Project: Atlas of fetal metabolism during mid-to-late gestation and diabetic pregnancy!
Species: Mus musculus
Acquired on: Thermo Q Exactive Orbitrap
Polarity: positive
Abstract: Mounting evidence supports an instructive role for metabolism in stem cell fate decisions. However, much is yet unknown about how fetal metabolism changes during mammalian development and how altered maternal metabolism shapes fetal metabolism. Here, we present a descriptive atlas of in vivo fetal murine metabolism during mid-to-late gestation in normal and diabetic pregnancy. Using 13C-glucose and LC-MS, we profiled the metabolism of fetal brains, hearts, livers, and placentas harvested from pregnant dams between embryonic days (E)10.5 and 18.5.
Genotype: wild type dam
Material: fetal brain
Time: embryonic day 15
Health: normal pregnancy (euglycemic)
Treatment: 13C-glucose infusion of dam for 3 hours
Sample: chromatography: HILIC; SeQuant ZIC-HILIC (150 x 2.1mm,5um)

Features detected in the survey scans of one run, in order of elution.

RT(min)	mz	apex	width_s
3.75	228.268	4.5e4	44
3.75	185.059	3.9e4	25
3.75	186.076	3.6e4	67
3.75	189.113	3.2e4	215
3.75	137.059	2.9e4	31
3.75	253.092	2.5e4	64
3.75	200.091	2.3e4	51
3.75	173.080	2.1e4	112
3.75	384.220	1.2e4	35
3.81	166.143	1.3e5	32
3.81	333.175	7.7e4	22
3.81	210.133	4.7e4	32
3.81	146.117	3.9e4	44
3.81	114.062	3.1e4	25
3.81	235.117	3.0e4	193
3.81	302.304	1.7e4	13
3.81	136.078	1.7e4	19
3.81	104.082	1.1e4	35
3.86	220.144	1.0e5	48
3.86	325.153	8.7e4	28
3.86	114.079	5.3e4	28
3.86	114.033	4.6e4	19
3.86	227.124	3.4e4	22
3.86	212.135	2.6e4	70
3.86	277.183	2.3e4	83
3.86	271.273	1.9e4	22
3.86	208.063	1.9e4	38
3.86	151.111	1.7e4	106
3.86	278.186	1.6e4	47
3.86	293.257	1.6e4	16
3.86	158.139	1.3e4	19
3.86	198.043	1.2e4	22
3.91	103.054	7.7e4	16
3.91	141.065	6.8e4	38
3.91	115.063	5.5e4	32
3.91	262.192	2.2e4	35
3.91	138.055	2.1e4	48
3.91	246.097	1.8e4	48
3.91	416.026	1.8e4	80
3.91	141.091	1.2e4	47
3.96	385.195	2.3e5	25
3.96	166.092	2.0e5	19
3.96	228.231	1.5e5	45
3.96	188.068	1.5e5	19
3.96	212.060	1.2e5	38
3.96	212.177	1.1e5	38
3.96	166.095	1.1e5	32
3.96	120.066	1.0e5	22
3.96	166.115	7.9e4	25
3.96	213.094	7.9e4	141
3.96	118.065	7.7e4	22
3.96	166.027	7.4e4	28
3.96	181.052	7.2e4	35
3.96	336.191	6.2e4	28
3.96	326.145	4.7e4	25
3.96	355.092	4.3e4	25
3.96	149.080	3.7e4	32
3.96	120.116	3.6e4	22
3.96	120.085	3.2e4	19
3.96	77.038	3.2e4	12
3.96	447.356	3.0e4	22
3.96	91.054	3.0e4	25
3.96	144.081	2.7e4	38
3.96	128.070	2.7e4	89
3.96	237.086	2.5e4	15
3.96	423.082	2.3e4	41
3.96	246.144	2.2e4	44
3.96	120.084	2.0e4	16
3.96	489.169	1.7e4	22
3.96	393.200	1.7e4	19
3.96	236.112	1.6e4	83
3.96	95.061	1.2e4	44
3.96	218.132	1.1e4	19
4.01	404.216	1.9e5	25
4.01	167.083	1.8e5	22
4.01	103.054	1.3e5	13
4.01	149.059	1.2e5	22
4.01	229.154	1.1e5	48
4.01	212.105	1.0e5	41
4.01	210.050	8.4e4	28
4.01	131.049	7.6e4	22
4.01	413.122	7.5e4	44
4.01	190.086	6.7e4	25
4.01	207.112	5.4e4	19
4.01	152.037	4.7e4	38
4.01	152.056	4.5e4	32
4.01	333.110	4.5e4	16
4.01	212.115	4.3e4	19
4.01	244.062	3.9e4	22
4.01	548.295	3.1e4	19
4.01	212.138	3.0e4	51
4.01	107.049	2.8e4	22
4.01	248.063	2.6e4	25
4.01	180.032	2.5e4	28
4.01	652.373	2.4e4	25
4.01	437.168	2.4e4	22
4.01	297.143	2.2e4	12
4.01	421.136	2.1e4	19
4.01	185.058	2.1e4	13
4.01	121.078	2.0e4	19
4.01	269.148	2.0e4	19
4.01	148.087	2.0e4	47
4.01	339.140	2.0e4	19
4.01	478.253	1.9e4	16
4.01	238.179	1.9e4	106
4.01	294.153	1.8e4	19
4.01	173.116	1.7e4	28
4.01	361.138	1.5e4	16
4.01	114.058	1.4e4	25
4.06	212.084	1.2e5	125
4.06	212.086	1.0e5	115
4.06	166.057	9.0e4	19
4.06	245.076	7.0e4	26
4.06	215.094	5.9e4	134
4.06	382.199	5.5e4	41
4.06	174.075	4.4e4	54
4.06	120.047	3.8e4	22
4.06	472.180	3.6e4	19
4.06	352.122	3.4e4	38
4.06	526.216	2.9e4	25
4.06	148.133	2.9e4	16
4.06	114.081	2.5e4	25
4.06	362.084	2.5e4	35
4.06	401.246	2.2e4	109
4.06	175.107	1.9e4	80
4.06	288.143	1.9e4	61
4.06	374.104	1.7e4	25
4.06	158.096	1.7e4	51
4.06	357.164	1.6e4	12
4.06	254.122	1.6e4	22
4.06	301.138	1.2e4	23
4.12	166.111	2.1e5	19
4.12	184.117	1.3e5	29
4.12	166.140	7.9e4	13
4.12	478.145	6.9e4	32
4.12	227.138	5.1e4	44
4.12	167.075	4.8e4	32
4.12	120.045	3.6e4	19
4.12	212.071	3.6e4	51
4.12	212.108	3.6e4	38
4.12	212.053	3.2e4	54
4.12	324.128	3.0e4	41
4.12	212.078	2.6e4	86
4.12	380.190	2.5e4	148
4.12	171.137	2.3e4	29
4.12	330.058	2.0e4	32
4.12	247.092	1.9e4	23
4.12	150.076	1.9e4	22
4.12	198.123	1.2e4	60
4.17	189.073	7.2e4	26
4.17	302.158	3.8e4	13
4.17	255.134	2.8e4	26
4.17	269.073	2.7e4	23
4.17	166.050	2.3e4	35
4.17	298.166	2.1e4	16
4.17	290.268	1.9e4	70
4.17	329.083	1.9e4	25
4.17	454.118	1.8e4	16
4.17	332.144	1.5e4	19
4.17	214.064	1.4e4	23
4.23	119.070	9.3e4	23
4.23	258.080	7.5e4	23
4.23	231.107	6.6e4	35
4.23	252.124	5.5e4	23
4.23	601.332	3.9e4	48
4.23	159.062	3.7e4	16
4.23	200.127	3.4e4	60
4.23	139.097	2.7e4	13
4.23	201.123	2.0e4	45
4.23	257.084	1.9e4	13
4.23	251.127	1.4e4	16
4.28	132.117	9.5e4	20
4.28	148.096	7.8e4	35
4.28	137.039	7.1e4	20
4.28	250.104	5.7e4	19
4.28	362.119	3.8e4	20
4.28	137.038	3.7e4	26
4.28	254.139	2.8e4	19
4.28	232.128	2.2e4	29
4.28	101.060	2.2e4	19
4.28	194.048	1.6e4	23
4.33	132.084	2.2e5	13
4.33	137.027	1.2e5	16
4.33	212.127	1.2e5	51
4.33	200.237	1.1e5	44
4.33	137.051	7.4e4	22
4.33	168.076	6.9e4	38
4.33	154.072	5.1e4	20
4.33	137.034	2.5e4	16
4.33	137.023	1.8e4	22
4.33	156.065	1.2e4	13
4.39	138.043	1.7e5	26
4.39	212.013	1.2e5	32
4.39	212.112	1.1e5	19
4.39	212.063	9.3e4	13
4.39	273.083	8.3e4	29
4.39	118.050	7.6e4	19
4.39	268.174	7.5e4	16
4.39	129.102	4.6e4	19
4.39	298.185	4.0e4	22
4.39	350.143	3.2e4	35
4.39	267.133	3.0e4	38
4.39	178.086	2.0e4	29
4.39	119.035	1.9e4	25
4.39	171.053	1.5e4	51
4.44	222.107	1.4e5	35
4.44	220.100	9.7e4	35
4.44	221.103	8.6e4	32
4.44	350.191	6.5e4	28
4.44	269.136	5.8e4	32
4.44	326.180	4.6e4	28
4.44	144.056	3.9e4	25
4.44	321.041	3.9e4	35
4.44	258.094	3.4e4	28
4.44	353.201	3.4e4	22
4.44	233.112	3.3e4	32
4.44	161.092	3.0e4	35
4.44	438.195	2.6e4	16
4.44	221.091	2.5e4	29
4.44	162.021	2.3e4	25
4.44	372.147	1.9e4	16
4.44	280.161	1.6e4	51
4.44	86.076	1.6e4	28
4.50	165.086	1.8e5	28
4.50	133.099	1.6e5	38
4.50	205.120	1.2e5	9
4.50	85.028	1.2e5	13
4.50	231.073	1.1e5	31
4.50	192.065	1.1e5	28
4.50	186.087	9.9e4	32
4.50	206.049	9.9e4	22
4.50	307.150	8.3e4	35
4.50	132.093	7.4e4	35
4.50	186.221	6.6e4	57
4.50	307.092	6.4e4	22
4.50	173.128	5.3e4	50
4.50	416.204	4.5e4	22
4.50	136.075	3.9e4	32
4.50	197.980	3.5e4	31
4.50	285.110	3.1e4	19
4.50	210.078	3.0e4	35
4.50	184.058	2.8e4	38
4.50	387.085	2.8e4	22
4.50	200.054	2.7e4	29
4.50	352.197	2.6e4	19
4.50	268.185	1.7e4	25
4.55	345.129	1.3e5	28
4.55	76.076	1.2e5	31
4.55	204.164	6.5e4	28
4.55	197.078	6.2e4	19
4.55	420.178	4.5e4	25
4.55	212.174	4.4e4	29
4.55	300.120	4.2e4	31
4.55	197.113	3.7e4	12
4.55	175.998	3.4e4	28
4.55	311.039	2.4e4	19
4.55	413.372	2.3e4	28
4.55	152.070	2.2e4	16
4.55	133.088	2.1e4	41
4.55	141.113	2.1e4	196
4.55	162.130	1.9e4	19
4.55	370.114	1.9e4	22
4.55	430.154	1.8e4	19
4.55	124.097	1.8e4	12
4.55	257.052	1.7e4	19
4.55	322.159	1.6e4	16
4.55	81.045	1.5e4	19
4.60	175.001	1.9e5	38
4.60	295.065	1.6e5	28
4.60	204.109	1.2e5	34
4.60	200.175	1.2e5	19
4.60	187.107	1.2e5	28
4.60	145.049	8.1e4	38
4.60	241.111	7.5e4	41
4.60	198.087	6.6e4	35
4.60	137.089	6.4e4	38
4.60	190.082	6.2e4	28
4.60	299.117	5.5e4	47
4.60	121.107	4.1e4	12
4.60	342.310	4.0e4	31
4.60	413.139	3.6e4	35
4.60	364.135	3.3e4	25
4.60	242.082	3.1e4	25
4.60	366.211	3.0e4	35
4.60	243.085	2.7e4	19
4.60	206.169	2.7e4	25
4.60	176.065	2.7e4	38
4.60	263.196	2.7e4	22
4.60	121.057	2.7e4	16
4.60	618.388	2.5e4	15
4.60	144.147	2.5e4	25
4.60	268.258	2.4e4	19
4.65	118.120	1.4e5	9
4.65	132.108	1.0e5	38
4.65	241.079	9.3e4	35
4.65	102.066	8.3e4	31
4.65	119.083	5.4e4	16
4.65	248.169	4.8e4	190
4.65	102.091	3.4e4	31
4.65	100.112	3.0e4	84
4.65	444.268	2.8e4	35
4.65	132.077	2.4e4	22
4.65	147.056	2.3e4	25
4.65	290.268	2.1e4	81
4.65	256.096	1.8e4	19
4.70	370.232	2.2e5	41
4.70	132.106	1.7e5	35
4.70	85.028	1.3e5	22
4.70	186.112	1.1e5	34
4.70	204.161	9.1e4	22
4.70	132.112	8.7e4	31
4.70	206.160	8.7e4	25
4.70	244.089	4.8e4	28
4.70	132.057	4.6e4	25
4.70	121.037	4.1e4	19
4.70	137.004	3.4e4	22
4.70	399.018	3.3e4	34
4.70	206.142	3.2e4	16
4.70	132.129	2.2e4	19
4.70	84.081	1.6e4	19
4.75	204.130	2.0e5	37
4.75	130.050	1.6e5	47
4.75	320.180	1.2e5	22
4.75	132.081	1.0e5	59
4.75	206.139	9.6e4	28
4.75	132.122	9.5e4	28
4.75	204.105	8.5e4	34
4.75	204.082	7.9e4	28
4.75	134.108	7.8e4	44
4.75	204.138	7.2e4	28
4.75	206.137	6.7e4	25
4.75	514.310	6.7e4	34
4.75	122.069	6.0e4	25
4.75	132.110	5.1e4	31
4.75	131.053	3.1e4	41
4.75	292.149	2.8e4	25
4.75	121.086	2.7e4	28
4.75	206.088	2.2e4	22
4.75	174.112	2.1e4	16
4.75	170.117	1.7e4	40
4.75	248.162	1.7e4	25
4.75	188.110	1.6e4	16
4.81	204.094	1.6e5	16
4.81	118.068	1.5e5	22
4.81	118.050	1.3e5	16
4.81	118.093	1.1e5	28
4.81	132.113	6.8e4	9
4.81	202.118	4.7e4	31
4.81	392.147	4.5e4	22
4.81	321.200	4.0e4	19
4.81	170.042	2.7e4	16
4.86	118.070	2.1e5	28
4.86	118.077	2.0e5	13
4.86	118.080	1.9e5	16
4.86	118.092	1.6e5	31
4.86	118.095	1.6e5	16
4.86	150.064	1.5e5	25
4.86	118.105	1.4e5	13
4.86	235.164	1.3e5	25
4.86	193.094	1.2e5	76
4.86	211.068	1.2e5	25
4.86	118.096	1.0e5	25
4.86	388.188	7.5e4	28
4.86	151.055	7.4e4	28
4.86	217.117	7.0e4	37
4.86	150.045	6.5e4	12
4.86	338.137	6.5e4	25
4.86	150.070	6.2e4	12
4.86	102.055	5.8e4	28
4.86	209.068	5.2e4	31
4.86	172.040	5.1e4	13
4.86	194.022	4.7e4	22
4.86	288.191	3.2e4	25
4.86	85.026	2.8e4	19
4.86	274.175	1.7e4	76
4.91	204.043	2.1e5	16
4.91	132.060	1.8e5	22
4.91	204.198	1.8e5	19
4.91	291.069	1.7e5	22
4.91	151.057	1.7e5	28
4.91	418.137	7.8e4	25
4.91	307.043	7.6e4	19
4.91	400.181	5.8e4	28
4.91	176.139	5.6e4	25
4.91	155.045	4.0e4	31
4.91	201.195	3.8e4	25
4.91	127.073	3.5e4	19
4.91	146.165	2.3e4	54
4.96	150.106	2.3e5	25
4.96	118.103	1.8e5	22
4.96	243.052	1.6e5	16
4.96	341.134	1.2e5	19
4.96	227.063	6.4e4	19
4.96	150.032	5.2e4	22
4.96	150.082	4.9e4	28
4.96	268.103	2.8e4	28
4.96	336.191	2.5e4	22
4.96	110.071	1.7e4	72
5.01	119.016	1.2e5	25
5.01	132.119	1.2e5	28
